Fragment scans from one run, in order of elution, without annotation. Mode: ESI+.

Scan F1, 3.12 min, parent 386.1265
peak	mz	Abund
1	229.110	999
2	171.015	714
3	153.006	479
4	231.124	317
5	137.011	305
6	155.021	258
7	215.096	255
8	156.998	230
9	106.066	194
10	162.101	181

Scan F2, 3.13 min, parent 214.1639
peak	mz	Abund
1	79.023	999
2	117.076	186
3	99.065	157
4	191.152	135
5	75.029	130
6	173.136	130
7	95.016	109
8	77.007	98
9	115.057	66
10	80.021	64

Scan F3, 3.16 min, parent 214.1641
peak	mz	Abund
1	79.023	999
2	97.035	174
3	191.149	157
4	77.007	126
5	173.139	109
6	77.042	101
7	81.001	100
8	75.027	95
9	117.079	95
10	93.035	92

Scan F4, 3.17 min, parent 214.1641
peak	mz	Abund
1	79.022	999
2	191.148	172
3	77.008	165
4	117.073	145
5	131.090	97
6	77.044	96
7	93.037	65
8	173.135	63
9	111.047	59
10	95.018	56

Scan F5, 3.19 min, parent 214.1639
peak	mz	Abund
1	79.023	999
2	191.149	383
3	93.040	342
4	77.043	250
5	95.016	233
6	173.139	215
7	97.036	190
8	103.058	179
9	125.067	125
10	156.092	109

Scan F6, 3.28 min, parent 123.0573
peak	mz	Abund
1	123.057	999
2	80.052	442
3	96.045	96
4	79.040	52

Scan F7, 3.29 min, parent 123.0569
peak	mz	Abund
1	123.056	999
2	80.051	806
3	96.045	322
4	78.038	310

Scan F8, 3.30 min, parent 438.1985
peak	mz	Abund
1	438.192	999
2	303.123	395
3	184.073	310
4	83.055	209
5	169.083	181
6	171.014	177
7	125.001	173
8	436.038	173
9	79.056	157
10	180.995	153

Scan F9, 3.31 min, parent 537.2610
peak	mz	Abund
1	123.057	999
2	119.087	799
3	135.083	266
4	107.088	233
5	124.092	206
6	104.110	197
7	80.052	190
8	91.054	149
9	85.031	140
10	124.062	122

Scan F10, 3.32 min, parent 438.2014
peak	mz	Abund
1	438.200	999
2	149.101	436
3	98.096	354
4	185.080	348
5	86.098	284
6	119.087	259
7	435.202	247
8	104.108	240
9	84.081	215
10	431.157	215

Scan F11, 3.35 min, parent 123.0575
peak	mz	Abund
1	123.058	999
2	80.051	446
3	96.045	234
4	78.035	63

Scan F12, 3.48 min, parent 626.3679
peak	mz	Abund
1	184.074	999
2	125.001	492
3	86.098	466
4	81.072	66
5	143.008	50
6	313.278	47
7	186.078	40
8	109.032	37
9	185.084	31
10	87.100	30

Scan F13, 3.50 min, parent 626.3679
peak	mz	Abund
1	184.075	999
2	86.099	398
3	125.003	259
4	98.986	102
5	185.082	97
6	624.380	72
7	104.108	39
8	313.281	39
9	608.357	38
10	626.364	36

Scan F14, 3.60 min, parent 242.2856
peak	mz	Abund
1	242.288	999
2	134.083	125
3	129.052	118
4	205.124	115
5	85.102	106
6	155.065	102
7	93.075	93
8	177.162	86
9	213.093	86

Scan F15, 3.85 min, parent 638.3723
peak	mz	Abund
1	184.075	999
2	125.002	398
3	86.099	268
4	185.079	84
5	341.307	58
6	81.074	48
7	636.404	34
8	104.109	33
9	137.062	32
10	143.011	24

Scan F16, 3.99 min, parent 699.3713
peak	mz	Abund
1	184.075	999
2	86.099	425
3	439.343	423
4	440.351	99
5	561.416	85
6	125.003	85
7	81.073	80
8	98.984	74
9	104.109	67
10	99.045	59

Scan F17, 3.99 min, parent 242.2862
peak	mz	Abund
1	242.286	999
2	123.082	118
3	91.060	115
4	183.114	109
5	207.127	103
6	93.070	94
7	187.128	70
8	91.035	64
9	113.017	61

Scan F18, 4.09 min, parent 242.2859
peak	mz	Abund
1	242.286	999
2	85.104	142
3	83.091	130
4	79.056	110
5	129.993	102
6	120.063	85
7	200.091	49

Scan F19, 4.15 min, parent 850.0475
peak	mz	Abund
1	184.076	999
2	86.098	237
3	808.003	229
4	125.001	151
5	79.056	47
6	245.940	47
7	95.087	46
8	185.080	44
9	91.056	32
10	543.962	30

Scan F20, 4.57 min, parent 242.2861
peak	mz	Abund
1	242.288	999
2	121.106	155
3	160.092	145
4	85.103	124
5	77.009	117
6	151.032	106
7	129.044	95

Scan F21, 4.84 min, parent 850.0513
peak	mz	Abund
1	184.075	999
2	125.001	261
3	86.098	215
4	808.000	182
5	185.079	122
6	808.995	35
7	186.081	27
8	254.974	27
9	81.070	27
10	175.989	24

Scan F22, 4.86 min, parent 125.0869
peak	mz	Abund
1	83.061	999
2	107.064	578
3	84.060	281
4	80.053	223

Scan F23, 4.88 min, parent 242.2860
peak	mz	Abund
1	242.287	999
2	113.021	138
3	131.030	109
4	96.020	99
5	129.050	83
6	95.017	62
7	187.101	60
8	198.103	36

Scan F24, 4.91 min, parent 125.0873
peak	mz	Abund
1	83.064	999
2	80.053	518
3	96.048	372
4	84.057	226
5	107.062	175
6	109.054	175

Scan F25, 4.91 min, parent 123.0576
peak	mz	Abund
1	123.056	999
2	80.052	828
3	83.064	158
4	79.057	121
5	81.054	101
6	96.041	87

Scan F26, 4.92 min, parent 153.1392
peak	mz	Abund
1	153.141	999
2	111.058	137
3	93.074	108

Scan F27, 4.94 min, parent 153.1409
peak	mz	Abund
1	153.140	999
2	97.075	108

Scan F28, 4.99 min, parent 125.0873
peak	mz	Abund
1	125.085	999
2	83.063	486
3	84.057	237
4	123.055	66

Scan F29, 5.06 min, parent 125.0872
peak	mz	Abund
1	83.064	999
2	125.085	566
3	84.057	251
4	80.054	178
5	107.060	93
6	84.876	53

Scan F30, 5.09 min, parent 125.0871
peak	mz	Abund
1	83.063	999
2	125.086	762
3	84.045	733
4	107.062	400
5	79.056	266
6	96.073	252
7	79.039	185

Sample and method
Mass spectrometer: maXis
Study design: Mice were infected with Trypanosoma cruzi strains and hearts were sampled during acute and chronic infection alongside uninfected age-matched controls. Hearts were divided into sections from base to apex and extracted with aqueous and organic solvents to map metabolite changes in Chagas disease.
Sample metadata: run type: blank
Dataset: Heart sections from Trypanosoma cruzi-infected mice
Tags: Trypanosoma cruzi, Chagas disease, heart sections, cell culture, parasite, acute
